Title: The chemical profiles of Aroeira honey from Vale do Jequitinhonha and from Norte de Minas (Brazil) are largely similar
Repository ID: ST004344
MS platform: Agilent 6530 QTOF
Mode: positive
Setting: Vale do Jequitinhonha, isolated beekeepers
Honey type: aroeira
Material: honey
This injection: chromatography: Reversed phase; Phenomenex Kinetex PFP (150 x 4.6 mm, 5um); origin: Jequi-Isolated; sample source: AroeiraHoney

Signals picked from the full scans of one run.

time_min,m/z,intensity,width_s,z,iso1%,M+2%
2.79,233.123,2.5e3,6,-,-,-
2.79,577.153,2.1e3,7,-,-,-
2.79,131.017,2.1e3,10,-,-,-
2.79,309.126,1.4e3,19,-,-,-
2.79,176.031,1.2e3,3,-,-,-
2.79,139.088,1.2e3,3,-,-,-
2.80,286.093,2.0e3,19,-,-,-
2.80,300.979,2.0e3,6,-,-,-
2.80,204.980,1.9e3,6,-,-,-
2.80,157.049,1.5e3,6,-,-,-
2.80,140.024,1.3e3,4,-,-,-
2.81,307.062,4.1e3,7,-,-,-
2.81,287.071,3.1e3,5,-,-,-
2.81,161.028,2.4e3,6,-,-,-
2.81,280.130,2.2e3,6,-,-,-
2.81,197.038,2.1e3,7,-,-,-
2.81,211.020,1.8e3,10,-,-,-
2.81,176.035,1.6e3,7,-,-,-
2.81,175.020,1.6e3,13,-,-,-
2.81,215.552,1.3e3,5,-,-,-
2.81,156.023,1.2e3,6,-,-,-
2.81,207.033,1.2e3,4,-,-,-
2.81,467.066,1.2e3,5,-,-,-
2.81,266.074,1.1e3,5,-,-,-
2.81,336.095,1.1e3,5,-,-,-
2.82,128.986,3.1e3,7,-,-,-
2.82,170.033,2.5e3,6,-,-,-
2.82,608.190,1.6e3,4,-,-,-
2.82,607.118,1.5e3,4,-,-,-
2.82,293.070,1.4e3,6,-,-,-
2.82,263.564,1.3e3,4,-,-,-
2.82,230.101,1.3e3,11,-,-,-
2.82,585.113,1.3e3,16,-,-,-
2.82,495.077,1.2e3,4,-,-,-
2.82,113.057,1.1e3,8,-,-,-
2.82,415.103,4.2e3,6,-,-,-
2.82,249.030,3.3e3,7,-,-,-
2.82,377.102,3.0e3,6,-,-,-
2.82,198.113,3.0e3,4,-,-,-
2.82,311.151,2.2e3,11,-,-,-
2.82,321.050,2.2e3,14,-,-,-
2.82,325.022,2.1e3,7,-,-,-
2.82,445.112,2.1e3,4,-,-,-
2.82,140.986,2.0e3,41,-,-,-
2.82,137.019,2.0e3,13,-,-,-
2.82,627.119,1.8e3,6,-,-,-
2.82,253.049,1.4e3,4,-,-,-
2.82,382.144,1.4e3,6,-,-,-
2.82,231.018,1.3e3,16,-,-,-
2.82,184.030,1.2e3,3,-,-,-
2.82,129.054,1.1e3,8,-,-,-
2.83,125.021,4.3e3,7,-,-,-
2.83,274.128,3.1e3,11,-,-,-
2.83,465.068,3.1e3,7,-,-,-
2.83,295.062,2.5e3,11,-,-,-
2.83,422.166,2.4e3,12,-,-,-
2.83,417.047,1.4e3,12,-,-,-
2.83,156.959,1.4e3,12,-,-,-
2.83,280.095,1.3e3,5,-,-,-
2.83,284.998,1.1e3,6,-,-,-
2.83,217.122,1.1e3,6,-,-,-
2.84,185.040,4.3e3,21,-,-,-
2.84,265.001,3.1e3,7,-,-,-
2.84,167.025,2.6e3,11,-,-,-
2.84,309.051,2.3e3,9,-,-,-
2.84,325.069,1.7e3,11,-,-,-
2.84,230.081,1.6e3,5,-,-,-
2.84,350.114,1.2e3,7,-,-,-
2.84,527.067,1.2e3,5,-,-,-
2.84,354.109,1.1e3,4,-,-,-
2.85,114.948,4.4e3,26,-,-,-
2.85,390.138,2.3e3,8,-,-,-
2.85,229.031,2.2e3,10,-,-,-
2.85,411.092,1.9e3,9,-,-,-
2.85,301.051,1.7e3,17,-,-,-
2.85,265.050,1.4e3,12,-,-,-
2.85,168.959,1.3e3,31,-,-,-
2.85,362.977,1.2e3,3,-,-,-
2.85,179.059,1.1e3,7,-,-,-
2.85,114.061,1.1e3,3,-,-,-
2.86,125.071,3.7e3,8,-,-,-
2.86,208.101,2.5e3,7,-,-,-
2.86,358.136,1.6e3,4,-,-,-
2.86,305.133,1.3e3,5,-,-,-
2.86,513.119,1.2e3,4,-,-,-
2.86,102.997,1.2e3,9,-,-,-
2.87,110.048,2.9e3,8,-,-,-
2.87,126.971,2.1e3,6,-,-,-
2.87,110.071,1.8e3,11,-,-,-
2.87,204.088,1.6e3,13,-,-,-
2.87,171.025,1.5e3,4,-,-,-
2.87,144.022,1.3e3,16,-,-,-
2.87,163.061,1.1e3,6,-,-,-
2.88,124.040,3.1e3,6,-,-,-
2.88,498.152,2.8e3,10,-,-,-
2.88,280.063,2.8e3,7,-,-,-
2.88,133.050,2.4e3,11,-,-,-
2.88,176.970,1.5e3,6,-,-,-
2.88,254.994,1.5e3,6,-,-,-
2.88,273.109,1.3e3,13,-,-,-
2.88,128.955,1.3e3,6,-,-,-
2.88,288.108,1.1e3,4,-,-,-
2.88,361.082,3.7e3,6,-,-,-
2.88,277.087,1.5e3,12,-,-,-
2.88,382.141,1.3e3,3,-,-,-
2.88,257.058,1.3e3,12,-,-,-
2.88,298.108,1.2e3,7,-,-,-
2.88,303.071,1.1e3,4,-,-,-
2.89,541.174,4.7e3,10,1,26,-
2.89,319.063,3.2e3,10,-,-,-
2.89,142.086,3.0e3,7,-,-,-
2.89,106.066,3.0e3,15,-,-,-
2.89,451.031,2.4e3,14,-,-,-
2.89,273.103,1.3e3,4,-,-,-
2.89,595.087,1.2e3,6,-,-,-
2.89,174.990,1.1e3,9,-,-,-
2.89,348.132,1.1e3,5,-,-,-
2.89,150.111,1.1e3,9,-,-,-
2.89,288.144,1.1e3,6,-,-,-
2.90,122.096,1.9e3,14,-,-,-
2.90,215.052,1.8e3,3,-,-,-
2.90,276.142,1.3e3,4,-,-,-
2.90,212.055,1.3e3,4,-,-,-
2.90,436.060,1.2e3,16,-,-,-
2.90,508.159,1.2e3,6,-,-,-
2.91,497.058,3.3e3,22,-,-,-
2.91,333.079,2.9e3,7,-,-,-
2.91,259.087,2.1e3,4,-,-,-
2.91,176.967,1.6e3,11,-,-,-
2.92,319.100,3.8e3,24,-,-,-
2.92,152.986,2.9e3,21,-,-,-
2.92,279.039,2.6e3,13,-,-,-
2.92,337.025,1.5e3,4,-,-,-
2.92,274.091,1.5e3,7,-,-,-
2.93,232.130,4.0e3,10,-,-,-
2.93,291.040,2.5e3,14,-,-,-
2.93,205.060,1.4e3,7,-,-,-
2.93,472.200,1.2e3,12,-,-,-
2.93,113.003,1.1e3,4,-,-,-
2.93,409.131,4.1e3,10,1,17,-
2.93,244.119,2.4e3,5,-,-,-
2.93,332.968,2.2e3,26,-,-,-
2.93,120.056,2.1e3,8,-,-,-
2.93,263.063,1.8e3,8,-,-,-
2.93,361.073,1.6e3,8,-,-,-
2.94,272.965,2.1e3,24,-,-,-
2.94,378.177,1.9e3,14,-,-,-
2.94,180.067,1.8e3,6,-,-,-
2.94,479.048,1.7e3,26,-,-,-
2.94,143.083,1.6e3,5,-,-,-
2.94,171.021,1.5e3,6,-,-,-
2.94,263.132,1.2e3,6,-,-,-
2.94,298.119,1.1e3,4,-,-,-
2.95,437.055,2.1e3,25,-,-,-
2.95,219.047,1.5e3,16,-,-,-
2.95,229.029,1.5e3,11,-,-,-
2.95,183.025,1.4e3,11,-,-,-
2.95,140.964,1.4e3,5,-,-,-
2.95,149.060,1.3e3,4,-,-,-
2.95,142.994,1.2e3,20,-,-,-
2.96,126.092,3.7e3,12,-,-,-
2.96,296.125,3.1e3,11,-,-,-
2.96,126.055,3.1e3,9,-,-,-
2.96,254.997,1.2e3,5,-,-,-
2.96,453.030,1.2e3,15,-,-,-
2.96,114.066,1.2e3,4,-,-,-
2.96,417.047,1.1e3,9,-,-,-
2.96,137.016,1.1e3,4,-,-,-
2.96,242.104,1.1e3,8,-,-,-
2.97,381.140,4.0e3,23,1,39,-
2.97,259.083,2.5e3,9,-,-,-
2.97,301.015,1.8e3,17,-,-,-
2.97,234.148,1.7e3,9,-,-,-
2.97,322.146,1.6e3,8,-,-,-
2.97,136.076,1.6e3,7,-,-,-
2.97,212.927,1.4e3,4,-,-,-
2.97,127.074,1.3e3,4,-,-,-
2.98,270.968,4.7e3,30,-,-,-
2.98,247.079,3.8e3,5,-,-,-
2.98,316.995,3.6e3,31,-,-,-
2.98,158.118,2.0e3,10,-,-,-
2.98,207.029,1.4e3,12,-,-,-
2.98,273.061,1.4e3,5,-,-,-
2.98,391.285,1.8e3,12,-,-,-
2.99,290.160,3.6e3,8,1,23,-
2.99,331.064,1.5e3,6,-,-,-
2.99,280.996,1.5e3,3,-,-,-
2.99,307.060,1.1e3,4,-,-,-
3.00,331.059,1.6e3,10,-,-,-
3.00,460.203,1.5e3,5,-,-,-
3.00,159.021,1.4e3,5,-,-,-
3.00,465.121,1.3e3,8,-,-,-
3.00,129.013,1.3e3,4,-,-,-
3.00,351.070,1.2e3,7,-,-,-
3.00,368.114,1.1e3,4,-,-,-
3.01,277.001,2.1e3,4,-,-,-
3.01,233.032,1.6e3,4,-,-,-
3.01,231.049,1.6e3,6,-,-,-
3.01,316.101,1.5e3,6,-,-,-
3.01,622.253,1.4e3,4,-,-,-
